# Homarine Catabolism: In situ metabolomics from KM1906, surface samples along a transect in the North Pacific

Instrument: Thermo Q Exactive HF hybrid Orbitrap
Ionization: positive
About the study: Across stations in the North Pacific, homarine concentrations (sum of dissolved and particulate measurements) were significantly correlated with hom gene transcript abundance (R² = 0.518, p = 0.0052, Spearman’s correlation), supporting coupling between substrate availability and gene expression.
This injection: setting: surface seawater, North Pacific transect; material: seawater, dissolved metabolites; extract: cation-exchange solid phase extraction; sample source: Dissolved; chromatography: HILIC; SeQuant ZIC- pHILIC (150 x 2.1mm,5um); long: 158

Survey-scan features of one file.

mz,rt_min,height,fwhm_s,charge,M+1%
336.326,20.40,1.8e4,51,-,-
352.922,20.42,2.0e4,47,-,-
159.157,20.42,1.8e4,18,-,-
399.028,20.42,1.6e4,9,-,-
136.950,20.44,8.8e4,95,-,-
401.888,20.44,3.9e4,170,-,-
274.894,20.44,3.1e4,38,-,-
178.986,20.45,3.0e4,152,-,-
298.902,20.45,2.5e4,20,-,-
230.140,20.45,1.8e4,35,-,-
356.280,20.45,1.6e4,8,-,-
315.921,20.47,3.5e4,143,-,-
183.975,20.47,2.0e4,66,-,-
217.107,20.48,4.2e4,157,-,-
151.097,20.48,1.8e4,31,-,-
122.007,20.50,7.5e4,191,-,-
164.921,20.50,5.2e4,104,-,-
422.869,20.50,4.2e4,181,-,-
311.945,20.50,3.1e4,113,-,-
193.002,20.50,2.4e4,58,-,-
187.945,20.50,1.9e4,63,-,-
346.883,20.50,1.8e4,7,-,-
135.067,20.50,1.7e4,129,-,-
260.913,20.50,1.7e4,24,-,-
452.881,20.51,9.5e4,139,-,-
89.080,20.51,1.9e4,79,-,-
195.975,20.51,1.9e4,50,-,-
105.034,20.53,2.2e4,328,-,-
115.051,20.53,2.0e4,33,-,-
86.097,20.53,1.9e4,67,-,-
229.199,20.53,1.8e4,38,-,-
67.042,20.53,1.6e4,50,-,-
113.060,20.53,1.5e4,14,-,-
214.903,20.53,1.5e4,48,-,-
140.959,20.55,5.4e4,173,-,-
139.112,20.55,1.6e4,68,-,-
298.910,20.56,1.9e4,50,-,-
186.953,20.58,4.2e4,166,-,-
204.913,20.58,1.8e4,25,-,-
73.077,20.58,1.8e4,31,-,-
232.912,20.58,1.7e4,18,-,-
92.071,20.58,1.6e4,10,-,-
309.041,20.61,1.5e4,20,-,-
424.865,20.62,2.1e4,20,-,-
124.004,20.62,1.6e4,26,-,-
188.128,20.64,1.7e4,32,-,-
397.916,20.64,1.7e4,37,-,-
333.056,20.64,1.7e4,69,-,-
419.894,20.64,1.6e4,50,-,-
343.896,20.64,1.6e4,21,-,-
506.852,20.65,2.0e4,37,-,-
198.944,20.65,1.8e4,5,-,-
479.863,20.65,1.6e4,22,-,-
230.917,20.67,3.5e4,111,-,-
303.903,20.69,1.8e4,27,-,-
221.017,20.70,2.4e4,82,-,-
188.942,20.70,2.4e4,108,-,-
314.887,20.70,2.2e4,46,-,-
240.919,20.72,6.9e4,172,-,-
289.249,20.72,1.9e4,11,-,-
156.077,20.72,1.7e4,19,-,-
502.880,20.73,2.5e4,110,-,-
516.819,20.73,1.7e4,8,-,-
99.075,20.73,1.7e4,79,-,-
101.080,20.73,1.6e4,64,-,-
89.035,20.75,2.3e4,126,-,-
273.960,20.78,2.9e4,102,-,-
213.282,20.78,2.0e4,57,-,-
242.908,20.80,5.2e4,117,-,-
438.843,20.80,5.0e4,101,-,-
233.968,20.80,2.1e4,128,-,-
103.087,20.81,3.8e4,6,-,-
412.889,20.81,2.2e4,23,-,-
418.894,20.83,6.2e4,122,-,-
228.232,20.83,3.2e4,20,-,-
238.898,20.83,2.2e4,107,-,-
128.093,20.83,1.9e4,280,-,-
110.061,20.83,1.6e4,69,-,-
462.147,20.83,1.6e4,22,-,-
120.973,20.84,8.5e4,207,-,-
374.904,20.84,8.0e4,117,-,-
297.960,20.84,4.9e4,156,-,-
380.859,20.84,1.8e4,74,-,-
239.128,20.84,1.7e4,18,-,-
211.097,20.87,2.2e4,71,-,-
173.081,20.87,1.7e4,44,-,-
227.585,20.92,2.0e4,47,-,-
122.970,20.92,1.6e4,44,-,-
274.944,20.94,2.2e4,108,-,-
280.911,20.94,2.0e4,42,-,-
279.159,20.95,6.0e4,728,-,-
536.864,20.95,4.1e4,85,-,-
124.042,20.95,2.9e4,22,-,-
522.825,20.95,2.0e4,50,-,-
165.068,20.95,1.7e4,7,-,-
129.077,20.97,5.0e4,113,-,-
197.017,20.97,4.3e4,161,-,-
218.896,20.97,3.5e4,75,-,-
187.127,20.97,1.8e4,82,-,-
300.885,20.98,6.6e4,170,-,-
444.850,20.98,1.9e4,24,-,-
266.897,20.98,1.7e4,13,-,-
87.067,20.98,1.5e4,22,-,-
91.042,21.00,5.9e4,142,-,-
82.014,21.01,1.7e4,77,-,-
212.165,21.05,1.7e4,32,-,-
136.950,21.06,6.7e4,34,-,-
120.024,21.06,4.5e4,75,-,-
544.807,21.06,2.0e4,19,-,-
61.049,21.06,1.8e4,10,-,-
165.068,21.06,1.7e4,10,-,-
198.906,21.06,1.6e4,28,-,-
343.896,21.08,1.6e4,14,-,-
77.039,21.09,4.6e4,40,-,-
178.903,21.09,2.1e4,34,-,-
344.893,21.11,2.5e4,59,-,-
142.997,21.12,2.7e4,52,-,-
211.062,21.12,1.6e4,27,-,-
159.023,21.14,3.7e4,7,-,-
213.078,21.14,2.1e4,22,-,-
86.097,21.14,2.1e4,35,-,-
70.041,21.14,2.1e4,22,-,-
113.046,21.14,1.8e4,16,-,-
153.077,21.14,1.8e4,29,-,-
94.046,21.14,1.8e4,23,-,-
183.102,21.14,1.6e4,24,-,-
109.077,21.14,1.5e4,48,-,-
96.056,21.15,4.6e4,26,-,-
414.837,21.15,1.9e4,14,-,-
100.040,21.15,1.8e4,42,-,-
137.057,21.17,2.1e4,19,-,-
185.154,21.17,1.7e4,24,-,-
223.097,21.18,6.7e4,254,-,-
440.876,21.18,2.1e4,89,-,-
136.076,21.18,1.9e4,11,-,-
322.868,21.18,1.8e4,78,-,-
458.887,21.18,1.7e4,8,-,-
302.882,21.18,1.7e4,61,-,-
84.081,21.18,1.6e4,7,-,-
185.941,21.20,4.3e4,18,-,-
226.054,21.20,4.2e4,145,-,-
183.940,21.20,4.2e4,15,-,-
266.915,21.20,2.7e4,68,-,-
100.051,21.20,2.2e4,8,-,-
228.105,21.22,2.3e4,68,-,-
224.966,21.22,2.1e4,12,-,-
135.067,21.22,1.8e4,24,-,-
151.097,21.22,1.7e4,15,-,-
101.080,21.22,1.6e4,41,-,-
234.116,21.22,1.6e4,19,-,-
259.917,21.23,4.9e4,11,-,-
123.117,21.23,3.3e4,162,-,-
436.819,21.23,2.7e4,15,1,45
340.862,21.23,1.5e4,12,-,-
226.967,21.25,1.8e4,12,-,-
125.082,21.25,1.7e4,143,-,-
84.045,21.25,1.6e4,16,-,-
222.966,21.26,4.6e4,18,-,-
336.860,21.26,4.3e4,18,1,36
358.842,21.26,3.9e4,12,1,31
280.864,21.26,3.9e4,20,-,-
320.857,21.26,2.8e4,25,-,-
149.117,21.26,2.3e4,39,-,-
108.045,21.26,1.9e4,23,-,-
258.882,21.28,1.6e4,22,-,-
78.956,21.29,6.7e4,118,-,-
77.039,21.29,5.2e4,33,-,-
204.913,21.29,2.5e4,74,-,-
260.890,21.29,1.5e4,20,-,-
264.890,21.31,2.3e4,95,-,-
128.107,21.31,2.0e4,81,-,-
227.584,21.31,2.0e4,33,-,-
73.040,21.32,1.8e4,26,-,-
227.588,21.32,1.6e4,15,-,-
260.881,21.34,1.9e4,11,-,-
220.897,21.36,2.6e4,26,-,-
112.087,21.36,1.8e4,19,-,-
169.086,21.36,1.8e4,18,-,-
230.175,21.36,1.6e4,11,-,-
75.094,21.36,1.6e4,9,-,-
261.144,21.37,2.0e4,109,-,-
386.829,21.37,2.0e4,20,-,-
139.112,21.37,2.0e4,12,-,-
356.280,21.39,1.9e4,28,-,-
202.933,21.40,4.5e4,65,-,-
352.876,21.40,3.4e4,41,-,-
460.825,21.40,1.7e4,6,-,-
346.883,21.40,1.5e4,10,-,-
296.927,21.42,3.4e4,59,-,-
102.014,21.42,2.1e4,29,-,-
214.903,21.42,2.0e4,59,-,-
213.282,21.42,1.9e4,65,-,-
109.102,21.43,2.9e4,103,-,-
97.065,21.43,2.0e4,119,-,-
127.087,21.43,1.6e4,49,-,-
226.905,21.45,7.5e4,43,-,-
219.983,21.45,2.2e4,140,-,-
146.926,21.46,3.7e4,53,-,-
524.859,21.46,2.6e4,45,-,-
113.060,21.46,1.5e4,6,-,-
374.858,21.48,8.3e4,43,-,-
252.916,21.48,2.5e4,27,-,-
204.923,21.48,2.5e4,16,-,-
298.923,21.48,1.7e4,7,-,-
202.144,21.48,1.6e4,12,-,-
626.838,21.49,3.2e4,17,-,-
378.875,21.49,2.7e4,48,-,-
155.107,21.49,2.5e4,67,-,-
362.898,21.49,2.4e4,46,-,-
340.916,21.49,2.0e4,64,-,-
186.149,21.49,1.9e4,229,-,-
89.060,21.49,1.8e4,99,-,-
226.937,21.51,7.2e4,58,-,-
160.902,21.51,2.3e4,49,-,-
528.830,21.51,2.1e4,17,-,-
246.923,21.53,2.3e4,26,-,-
390.832,21.53,2.0e4,29,-,-
411.057,21.53,2.0e4,34,-,-
418.847,21.53,1.8e4,7,-,-
143.154,21.53,1.7e4,33,-,-
218.949,21.54,3.1e4,45,-,-
72.045,21.54,2.1e4,9,-,-
462.147,21.54,2.0e4,62,-,-
252.890,21.54,1.9e4,24,-,-
332.869,21.54,1.6e4,6,-,-
668.824,21.54,1.6e4,30,-,-
178.123,21.54,1.6e4,6,-,-
236.113,21.56,4.7e4,416,-,-
304.248,21.56,2.2e4,174,-,-
239.128,21.56,1.9e4,11,-,-
141.139,21.57,1.9e4,48,-,-
198.149,21.57,1.9e4,6,-,-
234.134,21.57,1.8e4,45,-,-
119.040,21.59,6.9e4,139,-,-
648.820,21.59,3.6e4,32,-,-
236.922,21.59,2.6e4,30,-,-
398.873,21.59,2.6e4,37,-,-
228.910,21.59,2.0e4,47,-,-
292.909,21.60,6.6e4,44,-,-
250.051,21.60,3.1e4,50,-,-
406.889,21.60,1.9e4,43,-,-
234.116,21.62,1.6e4,10,-,-
124.097,21.63,2.6e4,106,-,-
102.034,21.63,1.8e4,24,-,-
105.034,21.63,1.6e4,38,-,-
96.053,21.65,3.2e4,121,-,-
242.915,21.65,2.7e4,45,-,-
124.041,21.65,2.3e4,44,-,-
414.850,21.66,4.8e4,38,-,-
230.065,21.66,3.0e4,128,-,-
586.786,21.66,1.8e4,30,-,-
184.920,21.68,7.7e4,56,-,-
542.858,21.68,4.5e4,37,-,-
266.897,21.68,4.2e4,37,-,-
629.842,21.68,3.0e4,25,-,-
113.060,21.68,1.6e4,18,-,-
640.834,21.70,3.3e4,29,-,-
319.904,21.70,1.9e4,15,-,-
528.889,21.70,1.9e4,23,-,-
284.197,21.70,1.7e4,8,-,-
212.165,21.70,1.6e4,14,-,-
167.107,21.71,2.6e4,143,-,-
72.045,21.71,2.0e4,7,-,-
101.035,21.71,1.8e4,12,-,-
462.821,21.73,2.6e4,31,-,-
842.803,21.73,2.2e4,18,-,-
630.779,21.73,2.2e4,26,-,-
129.091,21.73,2.2e4,12,-,-
769.811,21.73,2.0e4,18,-,-
396.849,21.74,4.0e4,34,-,-
559.857,21.74,3.2e4,17,-,-
862.813,21.74,2.6e4,19,-,-
270.885,21.74,1.8e4,10,-,-
129.077,21.76,4.8e4,15,-,-
358.880,21.76,4.6e4,44,-,-
334.875,21.76,4.3e4,38,-,-
530.830,21.76,3.5e4,8,-,-
831.814,21.76,2.2e4,19,-,-
319.895,21.76,2.0e4,28,-,-
206.943,21.76,1.6e4,7,-,-
732.802,21.77,3.2e4,13,-,-
484.897,21.77,3.1e4,24,-,-
527.887,21.77,2.8e4,31,-,-
670.802,21.77,2.6e4,32,-,-
167.154,21.77,1.9e4,15,-,-
276.915,21.77,1.9e4,19,-,-
198.149,21.77,1.8e4,17,-,-
188.128,21.77,1.8e4,19,-,-
186.186,21.77,1.8e4,54,-,-
230.140,21.77,1.8e4,8,-,-
442.901,21.79,8.4e4,33,-,-
663.849,21.79,5.0e4,23,-,-
713.825,21.79,3.9e4,17,-,-
312.892,21.79,3.5e4,41,-,-
396.875,21.79,3.1e4,33,-,-
592.804,21.79,2.5e4,18,-,-
720.775,21.79,2.2e4,12,-,-
125.082,21.79,2.1e4,12,-,-
760.793,21.79,2.0e4,19,-,-
662.817,21.79,2.0e4,11,-,-
182.027,21.79,1.7e4,4,-,-
700.810,21.79,1.6e4,9,-,-
122.097,21.79,1.5e4,33,-,-
94.046,21.79,1.5e4,6,-,-
570.848,21.80,9.0e4,29,-,-
621.857,21.80,7.4e4,19,-,-
229.073,21.80,6.1e4,194,-,-
358.893,21.80,4.4e4,33,-,-
747.831,21.80,4.0e4,13,-,-
590.857,21.80,3.9e4,24,-,-
671.834,21.80,3.2e4,19,-,-
549.869,21.80,2.5e4,17,-,-
102.014,21.80,2.1e4,27,-,-
794.802,21.80,2.1e4,23,-,-
111.081,21.80,1.6e4,46,-,-
128.144,21.80,1.6e4,8,-,-
290.885,21.82,9.5e4,38,-,-
170.027,21.82,8.1e4,286,-,-
676.812,21.82,4.5e4,22,-,-
140.972,21.82,4.2e4,41,-,-
546.795,21.82,3.9e4,33,-,-
682.825,21.82,3.7e4,14,-,-
169.980,21.82,2.4e4,42,-,-
227.587,21.82,2.2e4,14,-,-
556.851,21.82,2.2e4,8,-,-
332.869,21.82,2.1e4,17,-,-
735.807,21.82,2.0e4,11,-,-
586.819,21.82,1.9e4,10,-,-
633.850,21.82,1.9e4,20,-,-
528.855,21.82,1.9e4,13,-,-
552.812,21.83,6.1e4,31,-,-
316.189,21.83,2.6e4,45,-,-
651.824,21.83,2.6e4,16,-,-
766.806,21.83,2.1e4,28,-,-
381.905,21.83,2.1e4,28,-,-
209.154,21.83,1.9e4,13,-,-
570.809,21.83,1.6e4,28,-,-
800.813,21.85,8.4e4,21,-,-
464.845,21.85,3.1e4,35,-,-
564.837,21.85,3.1e4,34,-,-
608.841,21.85,2.9e4,31,-,-
537.875,21.85,2.5e4,24,-,-
578.834,21.85,1.9e4,9,-,-
674.840,21.87,6.1e4,17,-,-
592.829,21.87,4.3e4,31,-,-
440.830,21.87,3.1e4,13,-,-
724.817,21.87,2.7e4,20,-,-
789.822,21.87,2.7e4,22,-,-
587.851,21.87,2.4e4,19,-,-
502.839,21.87,2.4e4,31,-,-
125.096,21.87,2.1e4,60,-,-
692.823,21.87,2.1e4,19,-,-
778.832,21.88,8.4e4,25,-,-
508.848,21.88,6.1e4,32,-,-
738.813,21.88,4.8e4,21,-,-
705.840,21.88,4.5e4,17,-,-
149.060,21.88,3.9e4,322,-,-
758.822,21.88,3.6e4,18,-,-
601.847,21.88,3.4e4,19,-,-
698.794,21.88,3.0e4,23,-,-
693.815,21.88,2.9e4,17,-,-
808.798,21.88,2.5e4,18,-,-
536.166,21.88,2.2e4,9,-,-
341.886,21.88,2.0e4,29,-,-
89.060,21.88,1.9e4,12,-,-
188.942,21.88,1.9e4,7,-,-
308.886,21.90,9.4e4,44,-,-
579.866,21.90,4.9e4,19,-,-
105.043,21.90,4.2e4,50,-,-
710.819,21.90,3.1e4,32,-,-
609.833,21.90,3.0e4,22,-,-
636.791,21.90,2.9e4,19,-,-
755.817,21.90,2.5e4,27,-,-
212.212,21.90,2.0e4,8,-,-
136.076,21.90,1.8e4,7,-,-
614.812,21.91,3.9e4,20,-,-
180.964,21.91,3.8e4,30,-,-
186.149,21.91,2.5e4,16,-,-
480.857,21.91,2.2e4,34,-,-
782.776,21.91,2.1e4,7,-,-
811.802,21.91,2.1e4,14,-,-
654.831,21.93,8.8e4,21,-,-
486.840,21.93,7.9e4,27,-,-
685.830,21.93,3.8e4,15,-,-
334.865,21.93,3.2e4,19,-,-
608.798,21.93,2.4e4,30,-,-
611.869,21.93,1.9e4,17,-,-
816.785,21.93,1.8e4,8,-,-
208.939,21.94,8.9e4,36,-,-
480.823,21.94,3.5e4,38,-,-
822.794,21.94,3.3e4,24,-,-
440.876,21.94,2.1e4,5,-,-
776.806,21.94,2.0e4,23,-,-
98.985,21.94,1.6e4,5,-,-
227.586,21.97,4.6e4,9,-,-
